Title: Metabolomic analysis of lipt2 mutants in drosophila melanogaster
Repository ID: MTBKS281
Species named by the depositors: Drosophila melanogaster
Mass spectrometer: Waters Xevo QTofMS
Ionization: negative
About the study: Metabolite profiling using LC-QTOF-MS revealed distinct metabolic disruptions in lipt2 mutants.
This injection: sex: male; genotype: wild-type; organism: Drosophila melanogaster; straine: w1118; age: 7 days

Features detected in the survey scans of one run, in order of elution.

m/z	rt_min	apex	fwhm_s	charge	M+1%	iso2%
388.929	17.30	1.5e1	6	-	-	-
484.936	17.31	4.9e0	8	-	-	-
126.956	17.32	3.2e1	9	-	-	-
370.921	17.32	3.0e1	6	-	-	-
204.909	17.32	2.1e1	8	-	-	-
159.961	17.32	1.4e1	5	-	-	-
174.957	17.35	2.0e1	5	-	-	-
162.914	17.35	1.4e1	15	-	-	-
410.898	17.36	8.9e0	5	-	-	-
171.938	17.36	5.1e0	8	-	-	-
232.975	17.37	1.9e1	4	-	-	-
206.903	17.37	1.1e1	6	-	-	-
212.937	17.38	2.7e1	7	-	-	-
427.919	17.38	5.1e0	5	-	-	-
160.916	17.39	2.5e1	14	-	-	-
220.921	17.39	2.0e1	13	-	-	-
136.869	17.42	1.1e1	5	-	-	-
154.935	17.42	1.1e1	4	-	-	-
396.893	17.43	6.5e0	6	-	-	-
112.985	17.44	1.2e1	4	-	-	-
89.024	17.44	6.7e0	9	-	-	-
388.949	17.44	5.9e0	6	-	-	-
315.952	17.44	3.0e0	7	-	-	-
314.977	17.45	1.2e1	6	-	-	-
378.912	17.45	4.6e0	4	-	-	-
192.956	17.47	1.7e1	11	-	-	-
222.919	17.47	7.0e0	13	-	-	-
299.005	17.49	1.3e1	6	-	-	-
520.902	17.49	6.4e0	9	-	-	-
518.922	17.49	4.9e0	4	-	-	-
192.881	17.50	1.4e1	13	-	-	-
158.989	17.50	9.1e0	8	-	-	-
164.919	17.50	7.1e0	6	-	-	-
134.863	17.51	2.0e1	5	-	-	-
578.890	17.51	2.0e0	6	-	-	-
134.867	17.52	1.6e1	18	-	-	-
132.948	17.52	1.5e1	6	-	-	-
338.942	17.52	1.4e1	6	-	-	-
210.954	17.52	6.1e0	8	-	-	-
157.994	17.52	4.1e0	8	-	-	-
216.926	17.53	3.4e1	3	-	-	-
116.974	17.53	9.1e0	3	-	-	-
180.863	17.53	6.1e0	6	-	-	-
370.913	17.53	4.3e0	6	-	-	-
231.977	17.55	3.2e1	11	-	-	-
128.957	17.55	1.9e1	11	-	-	-
402.870	17.55	3.0e0	8	-	-	-
198.871	17.55	2.0e0	6	-	-	-
241.970	17.56	9.1e0	6	-	-	-
144.909	17.56	4.1e0	5	-	-	-
557.839	17.56	2.0e0	6	-	-	-
118.931	17.57	9.1e0	6	-	-	-
118.964	17.57	4.1e0	3	-	-	-
230.951	17.58	1.9e1	5	-	-	-
192.960	17.58	1.0e1	7	-	-	-
89.024	17.58	9.6e0	7	-	-	-
208.999	17.58	3.0e0	6	-	-	-
232.978	17.60	1.7e1	7	-	-	-
168.944	17.60	9.1e0	8	-	-	-
162.913	17.60	9.1e0	6	-	-	-
312.938	17.60	5.1e0	4	-	-	-
243.972	17.62	1.9e1	8	-	-	-
800.836	17.62	3.0e0	5	-	-	-
560.844	17.62	2.0e0	9	-	-	-
112.985	17.63	1.9e1	43	-	-	-
202.988	17.64	3.4e1	22	-	-	-
118.974	17.64	5.1e0	7	-	-	-
184.963	17.66	2.2e1	6	-	-	-
170.944	17.66	1.0e1	6	-	-	-
284.984	17.66	4.1e0	5	-	-	-
158.988	17.67	1.4e1	4	-	-	-
172.945	17.67	8.1e0	8	-	-	-
186.956	17.70	9.6e0	4	-	-	-
221.024	17.71	1.7e1	4	-	-	-
338.941	17.71	1.1e1	7	-	-	-
179.018	17.71	1.1e1	4	-	-	-
218.926	17.72	2.1e1	10	-	-	-
249.983	17.72	1.5e1	4	-	-	-
308.947	17.72	7.1e0	7	-	-	-
510.937	17.72	4.1e0	4	-	-	-
132.944	17.74	1.6e1	8	-	-	-
134.942	17.76	6.1e0	11	-	-	-
209.008	17.76	5.1e0	4	-	-	-
299.007	17.76	5.1e0	3	-	-	-
173.967	17.76	4.7e0	4	-	-	-
132.871	17.77	1.1e1	11	-	-	-
164.999	17.77	9.1e0	6	-	-	-
172.834	17.77	6.9e0	8	-	-	-
223.016	17.77	6.1e0	6	-	-	-
160.916	17.78	1.1e1	14	-	-	-
108.904	17.78	9.1e0	13	-	-	-
338.932	17.78	6.6e0	8	-	-	-
194.879	17.79	1.3e1	7	-	-	-
108.901	17.80	9.1e0	8	-	-	-
89.029	17.80	6.1e0	4	-	-	-
162.918	17.80	5.1e0	11	-	-	-
194.962	17.80	5.1e0	8	-	-	-
313.969	17.80	4.1e0	6	-	-	-
226.949	17.82	1.5e1	6	-	-	-
263.034	17.82	7.1e0	6	-	-	-
110.898	17.82	6.9e0	4	-	-	-
426.898	17.82	4.1e0	4	-	-	-
158.995	17.83	1.5e1	8	-	-	-
114.058	17.83	5.0e0	6	-	-	-
132.946	17.84	1.8e1	5	-	-	-
170.837	17.84	9.1e0	7	-	-	-
119.036	17.85	1.2e1	6	-	-	-
207.926	17.85	6.0e0	7	-	-	-
124.951	17.85	4.1e0	6	-	-	-
286.899	17.86	3.0e0	6	-	-	-
244.965	17.87	3.2e1	17	-	-	-
249.974	17.87	1.5e1	6	-	-	-
470.839	17.89	4.1e0	7	-	-	-
60.016	17.89	3.0e0	6	-	-	-
146.902	17.89	3.0e0	4	-	-	-
436.919	17.90	8.1e0	8	-	-	-
194.874	17.91	1.8e1	2	-	-	-
134.867	17.91	1.3e1	7	-	-	-
102.957	17.91	8.1e0	9	-	-	-
118.969	17.92	6.1e0	6	-	-	-
182.965	17.93	1.6e1	13	-	-	-
242.965	17.94	3.5e1	27	-	-	-
226.951	17.94	1.2e1	6	-	-	-
108.902	17.94	9.1e0	4	-	-	-
184.960	17.96	1.2e1	13	-	-	-
160.912	17.96	7.1e0	6	-	-	-
110.898	17.96	5.1e0	5	-	-	-
536.894	17.96	3.0e0	4	-	-	-
216.928	17.97	2.0e1	14	-	-	-
396.899	17.97	3.0e0	7	-	-	-
232.971	17.98	1.0e1	12	-	-	-
231.981	18.00	1.8e1	7	-	-	-
179.013	18.01	2.1e1	10	-	-	-
158.933	18.01	1.1e1	5	-	-	-
186.958	18.01	7.1e0	8	-	-	-
144.979	18.01	6.1e0	3	-	-	-
388.858	18.01	5.1e0	6	-	-	-
119.034	18.02	1.0e1	6	-	-	-
132.871	18.02	1.0e1	6	-	-	-
284.981	18.02	3.0e0	6	-	-	-
158.992	18.05	1.7e1	7	-	-	-
218.923	18.06	1.9e1	9	-	-	-
336.967	18.06	1.1e1	6	-	-	-
207.931	18.06	9.1e0	4	-	-	-
227.074	18.06	3.0e0	4	-	-	-
221.026	18.07	3.0e1	22	-	-	-
249.974	18.07	2.3e1	9	-	-	-
160.920	18.07	6.1e0	6	-	-	-
390.835	18.07	3.0e0	6	-	-	-
209.001	18.08	7.1e0	4	-	-	-
640.758	18.08	3.0e0	2	-	-	-
108.901	18.09	8.1e0	3	-	-	-
173.972	18.09	6.1e0	10	-	-	-
227.074	18.09	3.0e0	4	-	-	-
509.938	18.09	3.0e0	6	-	-	-
102.956	18.11	7.6e0	6	-	-	-
144.977	18.12	6.1e0	6	-	-	-
488.922	18.13	5.1e0	5	-	-	-
184.892	18.13	3.0e0	6	-	-	-
132.944	18.15	2.0e1	13	-	-	-
314.985	18.15	7.1e0	6	-	-	-
234.975	18.15	4.3e0	6	-	-	-
570.929	18.15	4.1e0	5	-	-	-
72.944	18.15	3.0e0	4	-	-	-
712.878	18.15	2.0e0	5	-	-	-
243.970	18.17	7.1e0	6	-	-	-
196.877	18.17	4.1e0	6	-	-	-
412.960	18.18	8.1e0	9	-	-	-
263.028	18.18	8.1e0	4	-	-	-
119.030	18.18	6.1e0	6	-	-	-
406.942	18.18	5.1e0	5	-	-	-
159.934	18.18	2.0e0	6	-	-	-
142.018	18.19	9.1e0	8	-	-	-
235.960	18.19	8.9e0	6	-	-	-
110.900	18.19	8.1e0	6	-	-	-
217.962	18.19	8.1e0	8	-	-	-
227.936	18.19	4.1e0	4	-	-	-
92.930	18.19	4.1e0	6	-	-	-
532.935	18.19	4.1e0	6	-	-	-
143.980	18.19	3.0e0	6	-	-	-
231.977	18.20	1.6e1	8	-	-	-
165.000	18.20	6.7e0	6	-	-	-
192.881	18.21	8.1e0	4	-	-	-
94.930	18.21	4.1e0	5	-	-	-
233.971	18.22	4.9e0	3	-	-	-
112.904	18.22	2.0e0	5	-	-	-
293.998	18.22	2.0e0	5	-	-	-
231.976	18.24	1.3e1	4	-	-	-
60.016	18.24	3.0e0	4	-	-	-
182.966	18.25	1.3e1	7	-	-	-
223.026	18.25	1.0e1	8	-	-	-
89.026	18.25	8.1e0	6	-	-	-
276.999	18.25	2.0e0	4	-	-	-
220.920	18.26	1.0e1	10	-	-	-
192.874	18.26	1.0e1	4	-	-	-
424.901	18.26	3.0e0	6	-	-	-
338.941	18.27	1.2e1	8	-	-	-
117.929	18.28	1.4e1	11	-	-	-
134.870	18.28	6.1e0	6	-	-	-
209.928	18.28	4.1e0	8	-	-	-
102.961	18.29	6.8e0	10	-	-	-
114.055	18.29	6.0e0	6	-	-	-
151.055	18.29	4.1e0	5	-	-	-
180.854	18.29	3.0e0	4	-	-	-
114.932	18.31	5.1e0	4	-	-	-
243.971	18.32	6.8e0	4	-	-	-
504.925	18.32	4.1e0	6	-	-	-
155.001	18.32	2.0e0	5	-	-	-
102.955	18.33	1.2e1	10	-	-	-
223.021	18.33	1.1e1	7	-	-	-
480.978	18.33	2.5e0	7	-	-	-
119.035	18.34	1.2e1	5	-	-	-
118.933	18.35	2.0e1	10	-	-	-
60.017	18.35	4.1e0	13	-	-	-
480.865	18.35	3.6e0	6	-	-	-
207.007	18.36	6.8e0	8	-	-	-
195.880	18.36	3.0e0	4	-	-	-
284.989	18.38	4.1e0	6	-	-	-
72.946	18.38	4.1e0	6	-	-	-
132.946	18.39	2.6e1	13	-	-	-
420.926	18.39	7.1e0	4	-	-	-
228.955	18.39	6.1e0	5	-	-	-
120.927	18.41	8.1e0	6	-	-	-
192.962	18.42	1.0e1	8	-	-	-
114.058	18.42	6.1e0	17	-	-	-
338.940	18.43	7.8e0	4	-	-	-
157.992	18.45	1.3e1	9	-	-	-
176.968	18.46	3.0e0	7	-	-	-
568.835	18.46	3.0e0	4	-	-	-
144.979	18.47	5.1e0	4	-	-	-
94.929	18.48	7.1e0	7	-	-	-
184.966	18.48	4.1e0	5	-	-	-
218.927	18.49	1.5e1	9	-	-	-
173.971	18.49	3.0e0	10	-	-	-
61.013	18.49	2.0e0	6	-	-	-
172.833	18.52	9.1e0	8	-	-	-
422.940	18.52	7.0e0	5	-	-	-
412.950	18.52	5.1e0	7	-	-	-
170.834	18.53	1.0e1	12	-	-	-
410.904	18.53	5.1e0	13	-	-	-
291.991	18.54	1.5e1	11	-	-	-
134.866	18.54	8.1e0	17	-	-	-
192.874	18.55	1.1e1	7	-	-	-
536.892	18.55	3.0e0	6	-	-	-
245.969	18.55	3.0e0	8	-	-	-
352.954	18.56	7.1e0	10	-	-	-
112.985	18.57	1.6e1	8	-	-	-
299.003	18.57	7.1e0	11	-	-	-
174.969	18.57	3.0e0	6	-	-	-
120.930	18.59	8.1e0	3	-	-	-
179.013	18.62	1.1e1	6	-	-	-
412.951	18.62	4.0e0	5	-	-	-
117.929	18.63	1.8e1	8	-	-	-
102.955	18.63	8.2e0	6	-	-	-
181.074	18.64	3.5e1	6	-	-	-
118.930	18.64	1.8e1	21	-	-	-
194.877	18.64	1.2e1	14	-	-	-
94.927	18.64	9.4e0	6	-	-	-
118.970	18.66	1.1e1	5	-	-	-
112.892	18.66	6.1e0	2	-	-	-
436.921	18.67	3.0e0	6	-	-	-
104.951	18.68	5.1e0	2	-	-	-
89.027	18.68	4.1e0	5	-	-	-
240.971	18.69	2.7e1	10	-	-	-
196.873	18.69	1.1e1	7	-	-	-
120.926	18.69	6.6e0	7	-	-	-
221.028	18.70	8.1e0	4	-	-	-
192.958	18.71	1.6e1	6	-	-	-
219.928	18.71	3.0e0	8	-	-	-
231.973	18.73	1.1e1	6	-	-	-
207.940	18.73	6.1e0	8	-	-	-
202.915	18.73	5.1e0	4	-	-	-
234.976	18.73	5.1e0	4	-	-	-
116.972	18.75	2.9e1	41	-	-	-
202.991	18.75	1.7e1	6	-	-	-
158.988	18.75	1.7e1	10	-	-	-
128.959	18.75	1.3e1	8	-	-	-
194.880	18.75	1.2e1	6	-	-	-
156.100	18.75	4.1e0	8	-	-	-
125.044	18.75	3.0e0	6	-	-	-
223.014	18.76	5.1e0	6	-	-	-
192.961	18.77	1.3e1	3	-	-	-
172.830	18.78	1.5e1	7	-	-	-
144.975	18.78	5.1e0	4	-	-	-
132.947	18.81	3.0e1	33	-	-	-
196.874	18.81	9.1e0	6	-	-	-
114.933	18.81	8.1e0	9	-	-	-
232.978	18.81	3.0e0	10	-	-	-
341.113	18.82	4.1e0	8	-	-	-
188.974	18.82	4.1e0	8	-	-	-
170.834	18.83	2.5e1	11	-	-	-
231.985	18.83	1.1e1	5	-	-	-
102.955	18.83	9.1e0	6	-	-	-
142.019	18.83	8.1e0	7	-	-	-
159.942	18.84	4.1e0	6	-	-	-
300.765	18.84	3.0e0	6	-	-	-
162.841	18.85	6.1e0	6	-	-	-
322.954	18.85	4.1e0	3	-	-	-
158.936	18.87	8.1e0	6	-	-	-
195.809	18.88	6.1e0	4	-	-	-
144.968	18.88	4.1e0	5	-	-	-
134.865	18.88	4.1e0	5	-	-	-
168.839	18.89	1.5e1	5	-	-	-
118.972	18.89	1.3e1	15	-	-	-
60.022	18.89	3.0e0	4	-	-	-
118.928	18.90	1.9e1	10	-	-	-
176.829	18.90	3.0e0	8	-	-	-
202.981	18.91	1.4e1	11	-	-	-
291.996	18.91	7.1e0	4	-	-	-
112.988	18.94	6.7e0	11	-	-	-
406.917	18.94	2.0e0	5	-	-	-
134.944	18.95	1.2e1	17	-	-	-
136.876	18.95	4.1e0	6	-	-	-
320.735	18.95	3.0e0	7	-	-	-
172.835	18.96	2.7e1	13	-	-	-
196.884	18.96	1.4e1	6	-	-	-
178.941	18.96	8.0e0	8	-	-	-
74.944	18.96	4.1e0	6	-	-	-
92.926	18.97	2.5e1	6	-	-	-
117.930	18.97	1.7e1	11	-	-	-
194.876	18.97	1.3e1	16	-	-	-
114.937	18.98	9.7e0	10	-	-	-
160.846	18.98	9.1e0	13	-	-	-
231.980	18.98	7.1e0	6	-	-	-
157.991	18.98	6.2e0	19	-	-	-
104.956	19.01	5.1e0	8	-	-	-
172.831	19.03	2.1e1	10	-	-	-
222.920	19.03	4.1e0	7	-	-	-
152.893	19.03	2.0e0	6	-	-	-
184.831	19.04	8.1e0	6	-	-	-
219.854	19.05	7.1e0	10	-	-	-
114.053	19.05	5.1e0	10	-	-	-
136.888	19.05	4.9e0	6	-	-	-
349.973	19.05	4.1e0	6	-	-	-
170.831	19.06	3.4e1	7	-	-	-
200.096	19.06	1.5e1	12	-	-	-
112.896	19.06	1.2e1	15	-	-	-
144.874	19.06	8.1e0	9	-	-	-
144.971	19.06	4.1e0	4	-	-	-
192.871	19.08	1.5e1	6	-	-	-
174.834	19.08	1.4e1	5	-	-	-
244.776	19.08	5.1e0	5	-	-	-
128.960	19.09	7.1e0	8	-	-	-
244.973	19.09	3.0e0	8	-	-	-
172.832	19.10	2.9e1	6	-	-	-
117.928	19.11	1.4e1	5	-	-	-
202.092	19.11	1.1e1	8	-	-	-
185.886	19.11	4.2e0	6	-	-	-
72.945	19.12	2.9e1	34	-	-	-
217.052	19.12	2.0e1	6	-	-	-
192.959	19.12	1.4e1	16	-	-	-
216.922	19.12	1.1e1	3	-	-	-
195.810	19.13	1.6e1	11	-	-	-
202.095	19.15	1.2e1	8	-	-	-
102.956	19.15	1.0e1	7	-	-	-
164.837	19.15	7.1e0	7	-	-	-
196.876	19.16	1.1e1	9	-	-	-
146.868	19.16	7.1e0	6	-	-	-
70.947	19.17	3.5e1	23	-	-	-
168.842	19.18	3.1e1	6	-	-	-
199.811	19.18	8.1e0	6	-	-	-
125.043	19.19	2.0e0	4	-	-	-
170.834	19.20	3.6e1	30	-	-	-
192.956	19.20	1.6e1	6	-	-	-
349.959	19.20	7.1e0	6	-	-	-
172.830	19.22	2.5e1	14	-	-	-
217.048	19.22	2.5e1	14	-	-	-
194.881	19.22	9.4e0	5	-	-	-
201.807	19.22	3.0e0	5	-	-	-
202.984	19.23	8.2e0	6	-	-	-
174.886	19.23	5.1e0	13	-	-	-
336.966	19.23	4.1e0	4	-	-	-
221.854	19.24	1.2e1	18	-	-	-
168.913	19.24	9.1e0	8	-	-	-
349.959	19.25	7.1e0	6	-	-	-
215.031	19.25	3.0e0	5	-	-	-
219.042	19.26	8.1e0	9	-	-	-
245.890	19.26	5.1e0	11	-	-	-
341.100	19.26	3.0e0	6	-	-	-
330.702	19.26	3.0e0	3	-	-	-
160.841	19.27	1.4e1	4	-	-	-
170.908	19.27	6.1e0	4	-	-	-
186.879	19.27	4.1e0	6	-	-	-
217.001	19.29	1.9e1	7	-	-	-
216.927	19.29	1.3e1	10	-	-	-
165.913	19.29	6.1e0	6	-	-	-
154.888	19.29	5.9e0	6	-	-	-
132.946	19.30	2.7e1	14	-	-	-
128.952	19.30	6.1e0	6	-	-	-
118.970	19.31	1.3e1	7	-	-	-
186.836	19.31	6.9e0	4	-	-	-
162.839	19.32	1.3e1	13	-	-	-
218.919	19.32	8.9e0	8	-	-	-
60.016	19.32	5.1e0	11	-	-	-
94.927	19.33	2.7e1	44	-	-	-
195.810	19.33	1.4e1	7	-	-	-
74.940	19.33	9.1e0	8	-	-	-
188.888	19.33	4.1e0	4	-	-	-
94.924	19.34	2.1e1	8	-	-	-
202.094	19.34	1.0e1	8	-	-	-
